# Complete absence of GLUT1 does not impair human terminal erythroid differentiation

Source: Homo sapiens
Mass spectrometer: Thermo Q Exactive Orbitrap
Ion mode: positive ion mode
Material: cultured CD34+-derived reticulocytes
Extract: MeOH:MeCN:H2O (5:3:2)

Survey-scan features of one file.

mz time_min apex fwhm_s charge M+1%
546.3531 3.16 1.8e4 7 - -
601.4857 3.16 1.8e4 6 - -
778.5343 3.16 1.7e4 6 - -
457.3282 3.16 1.6e4 2 - -
754.5346 3.16 1.6e4 6 1 57
802.5983 3.16 1.5e4 8 1 64
717.6353 3.16 1.4e4 9 - -
802.5352 3.16 1.4e4 7 1 55
814.5701 3.16 1.4e4 6 1 56
642.5785 3.16 1.4e4 6 1 52
858.5828 3.16 1.4e4 8 - -
836.6132 3.16 9.8e3 9 - -
881.7555 3.16 9.8e3 7 - -
593.4176 3.16 9.6e3 4 - -
822.5594 3.16 9.2e3 4 - -
836.6684 3.16 9.1e3 5 - -
745.5903 3.16 8.9e3 6 - -
882.7582 3.16 8.8e3 4 - -
904.4735 3.16 8.4e3 4 - -
742.5723 3.16 8.2e3 5 - -
733.5581 3.16 7.7e3 6 - -
856.5807 3.16 7.5e3 4 - -
727.5687 3.16 7.4e3 3 - -
798.6321 3.16 7.1e3 6 - -
774.6340 3.16 7.1e3 5 - -
773.6234 3.16 7.0e3 4 - -
747.5718 3.16 7.0e3 5 - -
473.3445 3.16 7.0e3 5 - -
801.6917 3.16 5.5e3 4 - -
147.1168 3.16 5.3e3 3 - -
298.3101 3.17 2.6e4 2 - -
471.3649 3.17 1.8e4 3 - -
127.0503 3.17 6.4e3 8 - -
381.2970 3.18 1.9e5 3 1 26
365.3023 3.18 1.7e4 2 - -
882.4901 3.18 7.9e3 21 - -
123.0793 3.18 1.7e5 7 - -
82.0533 3.18 1.3e5 7 - -
256.2631 3.18 9.8e4 2 1 17
586.5162 3.18 4.3e4 6 1 41
427.3391 3.18 1.9e4 3 - -
367.3356 3.18 1.5e4 8 - -
422.3834 3.18 1.1e4 4 - -
98.0480 3.19 1.0e4 24 - -
133.0635 3.19 7.2e3 14 - -
385.3461 3.20 1.3e4 2 - -
564.5343 3.20 8.0e3 7 - -
383.3131 3.21 1.8e4 2 - -
178.1086 3.21 1.5e4 10 - -
79.0424 3.21 1.2e4 13 - -
105.0452 3.21 1.2e4 15 - -
127.1060 3.21 1.0e4 9 - -
150.0899 3.21 8.6e3 9 - -
139.1229 3.21 8.3e3 9 - -
142.0610 3.21 7.8e3 9 - -
98.0606 3.21 6.0e3 10 - -
87.0923 3.22 1.5e5 8 - -
955.5889 3.22 8.9e4 2 1 62
99.0922 3.22 4.9e4 10 - -
950.6337 3.22 3.2e4 3 1 58
114.1029 3.22 1.9e4 10 - -
259.1691 3.22 1.5e4 3 - -
82.0659 3.22 1.0e4 12 - -
267.1564 3.22 6.7e3 26 - -
130.0975 3.22 6.6e3 6 - -
116.1437 3.23 2.4e4 19 - -
173.0784 3.23 2.2e4 96 - -
154.1338 3.23 1.0e4 10 - -
181.1446 3.23 9.1e3 9 - -
142.1339 3.23 8.8e3 8 - -
512.4153 3.23 5.9e3 5 - -
122.9642 3.23 5.6e3 4 - -
128.1071 3.23 5.5e3 6 - -
738.5038 3.23 5.4e3 3 - -
168.1131 3.23 5.3e3 8 - -
383.3303 3.24 4.7e4 6 1 30
137.0903 3.24 7.2e3 9 - -
311.2553 3.24 7.1e3 3 - -
274.2737 3.24 6.7e3 23 - -
862.5086 3.24 6.6e3 32 - -
144.1018 3.24 5.1e3 4 - -
74.0483 3.24 8.1e3 11 - -
113.0906 3.24 6.7e3 7 - -
284.2944 3.25 1.1e5 4 1 19
88.0957 3.25 7.7e3 7 - -
772.5212 3.26 1.9e4 37 - -
810.4963 3.26 1.1e4 18 - -
123.0667 3.26 8.9e3 13 - -
121.0762 3.26 8.3e3 11 - -
173.0822 3.26 7.2e3 3 - -
132.0557 3.26 6.4e3 6 - -
166.1338 3.26 6.4e3 5 - -
191.1285 3.26 5.7e3 10 - -
126.1027 3.27 1.5e5 10 - -
128.1183 3.27 7.9e4 8 - -
70.0660 3.27 5.3e4 11 - -
138.1025 3.27 4.5e4 10 - -
151.0979 3.27 4.3e4 10 - -
148.0868 3.27 3.8e4 30 - -
155.1290 3.27 3.6e4 10 - -
167.1290 3.27 3.1e4 10 - -
101.1078 3.27 2.3e4 8 - -
115.0869 3.27 1.4e4 11 - -
142.0975 3.27 1.1e4 10 - -
103.0871 3.27 9.7e3 9 - -
184.9855 3.27 8.8e3 29 - -
208.1555 3.27 7.8e3 6 - -
111.0794 3.27 7.1e3 12 - -
483.3273 3.27 6.6e3 9 - -
90.5076 3.27 6.1e3 22 - -
180.0767 3.27 6.0e3 4 - -
89.0716 3.27 5.5e3 3 - -
310.3100 3.28 1.3e5 3 1 20
90.0556 3.28 8.0e3 4 - -
176.1056 3.29 8.2e3 12 - -
496.4202 3.29 7.1e3 23 - -
240.2320 3.29 4.6e3 4 - -
532.4695 3.30 2.0e4 5 1 35
781.1866 3.30 1.4e4 4 1 69
776.2311 3.31 3.2e4 4 1 76
804.2623 3.31 1.9e4 3 1 64
510.4875 3.31 1.8e4 4 1 30
139.0738 3.31 1.4e4 25 - -
371.1623 3.31 1.2e4 16 - -
101.0350 3.31 1.2e4 11 - -
492.4769 3.31 8.2e3 4 - -
163.0613 3.31 6.8e3 5 - -
108.0686 3.31 6.4e3 4 - -
191.0927 3.31 6.1e3 11 - -
249.9150 3.31 4.6e3 5 - -
281.1647 3.31 5.7e3 18 - -
785.4880 3.31 4.7e3 8 - -
482.3236 3.32 2.2e4 14 - -
504.3055 3.32 8.3e3 10 - -
836.6678 3.32 6.0e3 7 - -
731.5754 3.32 5.8e3 7 - -
822.5335 3.32 5.7e3 13 - -
131.5336 3.32 5.3e3 8 - -
545.3571 3.33 6.9e3 4 - -
132.0768 3.33 5.5e3 6 - -
151.1311 3.33 3.6e3 4 - -
199.0939 3.34 1.4e4 33 - -
138.9064 3.34 5.6e3 8 - -
783.0669 3.35 5.4e3 3 - -
261.1307 3.35 4.7e3 4 - -
341.2661 3.35 4.6e3 3 - -
332.3310 3.35 4.5e3 3 - -
872.5369 3.36 7.4e3 16 - -
701.5580 3.36 7.4e3 17 - -
512.4151 3.36 7.2e3 7 - -
185.0613 3.36 7.1e3 13 - -
257.1676 3.36 7.0e3 23 - -
255.0585 3.36 5.6e3 8 - -
144.1018 3.36 5.0e3 3 - -
717.5245 3.36 4.9e3 4 - -
336.3256 3.36 4.9e4 3 1 23
369.2972 3.36 6.9e3 29 - -
770.5083 3.36 5.8e3 6 - -
642.5788 3.36 4.0e3 4 - -
193.1587 3.36 3.8e3 3 - -
971.5841 3.37 2.2e4 3 1 59
206.8938 3.37 5.2e3 7 - -
555.1761 3.37 3.7e3 4 - -
104.1074 3.39 3.5e4 2 - -
267.1853 3.39 1.0e4 84 - -
518.3213 3.39 7.0e3 8 - -
497.3425 3.39 5.7e3 7 - -
747.5111 3.39 5.6e3 6 - -
817.5523 3.39 5.5e3 7 - -
570.4565 3.39 5.1e3 3 - -
164.1434 3.40 6.8e3 25 - -
90.0556 3.40 6.3e3 6 - -
166.1168 3.40 5.8e3 17 - -
151.0979 3.41 4.4e4 6 - -
167.1290 3.41 3.1e4 6 - -
140.1181 3.41 3.0e4 6 - -
284.2943 3.41 1.4e4 5 - -
142.0974 3.41 1.1e4 5 - -
103.0870 3.41 8.5e3 5 - -
128.0819 3.41 8.1e3 4 - -
137.0902 3.41 7.3e3 5 - -
164.1182 3.41 6.8e3 4 - -
311.2553 3.41 6.5e3 6 - -
150.0899 3.41 6.4e3 6 - -
178.0853 3.41 6.2e3 4 - -
79.0424 3.41 6.0e3 4 - -
720.5492 3.41 5.9e3 19 - -
437.3451 3.41 5.5e3 9 - -
445.1194 3.41 5.5e3 5 - -
162.1025 3.41 5.1e3 4 - -
531.3865 3.41 5.0e3 5 - -
731.4145 3.42 9.0e3 8 - -
501.3755 3.42 6.4e3 6 - -
229.1365 3.42 6.2e3 13 - -
424.3627 3.42 5.9e3 18 - -
563.2268 3.42 1.7e4 7 1 32
897.4767 3.42 7.9e3 9 1 76
115.5740 3.42 6.9e3 10 - -
86.0374 3.42 6.8e3 3 - -
582.2067 3.42 5.8e3 11 - -
195.1227 3.42 5.7e3 8 - -
137.0709 3.42 5.6e3 9 - -
139.0865 3.42 5.4e3 10 - -
786.5035 3.43 4.2e4 23 - -
800.5509 3.43 1.5e4 53 - -
101.0670 3.43 1.5e4 6 - -
729.2894 3.43 1.2e4 6 - -
728.5568 3.43 9.2e3 36 - -
675.3518 3.43 7.8e3 8 - -
619.2894 3.43 6.6e3 9 - -
841.4143 3.43 6.2e3 5 - -
953.5390 3.43 5.8e3 8 - -
610.1835 3.43 5.5e3 12 - -
116.0821 3.43 5.1e3 9 - -
473.3445 3.43 4.9e3 12 - -
168.1131 3.43 4.8e3 10 - -
155.1290 3.44 4.7e4 6 - -
114.1029 3.44 2.0e4 6 - -
496.3391 3.44 1.8e4 12 - -
254.1567 3.44 1.1e4 57 - -
142.1339 3.44 8.2e3 5 - -
208.1555 3.44 8.2e3 4 - -
113.0906 3.44 7.8e3 4 - -
166.1339 3.44 7.4e3 5 - -
130.0975 3.44 6.5e3 8 - -
118.0654 3.44 5.5e3 5 - -
785.3521 3.44 5.4e3 4 - -
223.1804 3.44 4.8e3 8 - -
117.1025 3.45 6.9e3 21 - -
742.5688 3.46 8.7e3 4 - -
732.6079 3.46 6.1e3 10 - -
298.3101 3.47 3.0e4 3 - -
398.3401 3.47 7.2e3 14 - -
578.3807 3.48 1.1e4 5 - -
813.5197 3.48 9.8e3 24 - -
797.5856 3.48 5.3e3 3 - -
271.0937 3.48 4.2e3 3 - -
764.5214 3.49 1.1e5 18 1 50
787.5071 3.49 2.1e4 18 - -
270.2788 3.49 9.9e3 3 - -
703.5469 3.49 7.8e3 32 - -
744.5879 3.49 7.2e3 23 1 69
836.6145 3.49 7.0e3 20 - -
452.3940 3.49 6.9e3 30 - -
793.5912 3.49 6.5e3 4 - -
803.5723 3.49 6.2e3 6 - -
794.5661 3.49 3.7e4 37 1 63
780.5868 3.49 2.9e4 35 - -
773.5243 3.49 9.6e3 28 - -
647.6154 3.49 7.6e3 20 - -
743.5376 3.49 7.2e3 3 - -
815.6909 3.49 6.2e3 18 - -
225.1960 3.49 4.3e3 5 - -
808.4850 3.50 1.1e4 23 1 59
468.3890 3.50 7.9e3 33 - -
772.5818 3.50 7.1e3 21 - -
332.3309 3.50 4.5e3 6 - -
774.6340 3.50 4.4e3 4 - -
193.1587 3.50 4.3e3 5 - -
312.3257 3.51 2.8e4 3 - -
484.3990 3.51 1.5e4 2 - -
816.5478 3.51 1.2e4 30 1 55
782.0600 3.51 8.3e3 19 - -
381.3290 3.51 8.1e3 28 - -
794.0599 3.51 6.8e3 8 - -
747.5714 3.51 6.5e3 19 - -
385.2920 3.51 6.5e3 12 - -
229.1365 3.51 5.7e3 5 - -
341.2659 3.51 5.0e3 6 - -
736.5748 3.51 4.9e3 6 - -
212.1361 3.51 4.3e3 4 - -
791.5389 3.52 3.0e4 20 - -
812.5160 3.52 1.8e4 26 - -
518.4929 3.52 1.4e4 5 - -
461.3233 3.52 1.4e4 3 - -
408.3679 3.52 7.5e3 31 - -
791.5738 3.52 6.8e3 7 - -
771.5697 3.52 6.8e3 8 - -
558.4852 3.53 4.6e4 5 1 38
536.5032 3.53 4.2e4 5 1 34
233.1146 3.53 2.5e4 37 - -
730.5722 3.53 1.0e4 32 - -
838.5558 3.53 9.5e3 4 - -
559.1308 3.53 7.7e3 21 - -
728.5191 3.53 6.0e3 5 - -
276.1566 3.53 4.6e3 4 - -
73.0293 3.54 4.6e3 4 - -
130.0499 3.55 7.3e3 22 - -
755.5385 3.55 5.6e3 6 - -
767.5751 3.55 5.1e3 7 - -
445.1195 3.55 5.0e3 4 - -
519.4961 3.55 4.6e3 4 - -
197.1032 3.57 1.9e4 13 - -
527.3917 3.57 1.6e4 3 - -
401.3410 3.57 8.6e3 4 - -
124.0507 3.58 6.7e4 10 - -
135.0791 3.58 3.5e4 5 - -
121.0637 3.58 3.5e4 7 - -
154.0974 3.58 1.9e4 14 - -
159.0665 3.58 9.7e3 13 - -
137.0902 3.58 7.1e3 8 - -
142.1106 3.58 6.3e3 26 - -
162.0898 3.58 5.5e3 6 - -
82.0533 3.59 1.8e5 5 - -
483.3651 3.59 2.4e4 3 - -
387.3252 3.59 2.1e4 3 - -
801.5553 3.59 8.0e3 36 - -
149.0233 3.60 1.7e5 3 1 10
429.2396 3.60 6.4e4 3 1 27
790.5346 3.60 5.4e4 32 - -
803.5415 3.60 5.3e4 2 - -
279.1588 3.60 2.9e4 3 - -
439.3387 3.60 1.6e4 3 - -
646.6123 3.60 1.4e4 26 - -
531.3891 3.60 1.3e4 3 - -
838.5069 3.60 1.1e4 44 - -
522.3550 3.60 1.0e4 12 - -
818.5610 3.60 7.0e3 7 - -
731.5752 3.60 6.7e3 17 - -
166.1338 3.60 6.6e3 4 - -
109.0400 3.60 6.3e3 9 - -
130.0863 3.60 6.1e3 24 - -
87.0559 3.61 1.7e4 11 - -
93.0453 3.61 1.0e4 11 - -
157.0834 3.61 1.0e4 31 - -
142.1339 3.61 9.5e3 8 - -
398.3400 3.61 9.0e3 6 - -
117.1025 3.61 8.2e3 11 - -
785.6477 3.61 7.8e3 27 - -
205.0170 3.61 7.4e3 4 - -
772.6179 3.61 7.2e3 20 - -
90.0556 3.61 6.8e3 5 - -
783.0673 3.61 6.4e3 6 - -
872.5359 3.61 6.3e3 2 - -
794.5051 3.61 5.8e3 4 - -
707.5400 3.61 5.7e3 8 - -
340.3570 3.61 5.7e3 2 - -
154.1167 3.61 5.2e3 4 - -
416.3728 3.62 3.4e4 4 - -
329.2697 3.62 9.5e3 22 - -
127.0503 3.62 7.9e3 13 - -
822.5337 3.62 7.7e3 7 - -
463.1300 3.62 5.5e3 4 - -
393.2970 3.62 1.4e5 4 1 24
371.3151 3.62 4.3e4 4 1 26
495.2993 3.62 1.6e4 3 - -
107.0608 3.63 3.8e4 7 - -
86.0437 3.63 3.5e4 8 - -
112.0509 3.63 3.3e4 8 - -
84.0563 3.63 3.3e4 6 - -
518.3750 3.63 1.9e4 3 1 38
202.1086 3.63 1.8e4 7 - -
126.0663 3.63 1.5e4 15 - -
473.3172 3.63 1.5e4 3 - -
312.3255 3.63 1.4e4 3 - -
167.0926 3.63 1.3e4 12 - -
128.0819 3.63 8.2e3 13 - -
82.0425 3.63 6.9e3 8 - -
204.0879 3.63 5.3e3 7 - -
175.0979 3.64 3.1e4 7 - -
141.0851 3.64 2.3e4 14 - -
100.0592 3.64 2.0e4 14 - -
270.2787 3.64 1.9e4 3 - -
112.0635 3.64 1.9e4 15 - -
164.1011 3.64 1.7e4 7 - -
123.0667 3.64 1.5e4 12 - -
200.0930 3.64 1.4e4 11 - -
79.0298 3.64 1.4e4 13 - -
176.1056 3.64 1.1e4 19 - -
105.0451 3.64 1.1e4 19 - -
98.0480 3.64 1.1e4 12 - -
191.0926 3.64 1.0e4 20 - -
188.0929 3.64 9.7e3 11 - -
97.0402 3.64 9.6e3 21 - -
136.0505 3.64 9.4e3 20 - -
142.0611 3.64 9.3e3 20 - -
153.0895 3.64 8.9e3 6 - -
110.0842 3.64 7.4e3 18 - -
133.0509 3.64 7.3e3 11 - -
839.5105 3.64 6.2e3 9 - -
797.5853 3.64 5.9e3 4 - -
241.1407 3.65 1.3e4 35 - -
138.9064 3.65 1.0e4 11 - -
213.1461 3.65 8.6e3 31 - -
140.9034 3.65 7.0e3 8 - -
257.1356 3.66 8.4e3 33 - -
840.5228 3.67 1.4e4 13 1 49
185.1146 3.67 1.3e4 36 - -
127.1230 3.67 1.1e4 7 - -
190.1085 3.67 8.5e3 13 - -
164.1182 3.67 8.0e3 13 - -
171.0993 3.67 6.6e3 31 - -
111.0920 3.68 1.9e5 5 1 7
126.1027 3.68 1.7e5 5 1 7
163.0977 3.68 1.7e5 5 - -
112.0872 3.68 1.5e5 5 1 7
122.0715 3.68 1.4e5 5 1 7
110.0716 3.68 1.1e5 5 - -
136.0869 3.68 9.8e4 5 - -
128.1183 3.68 8.6e4 5 - -
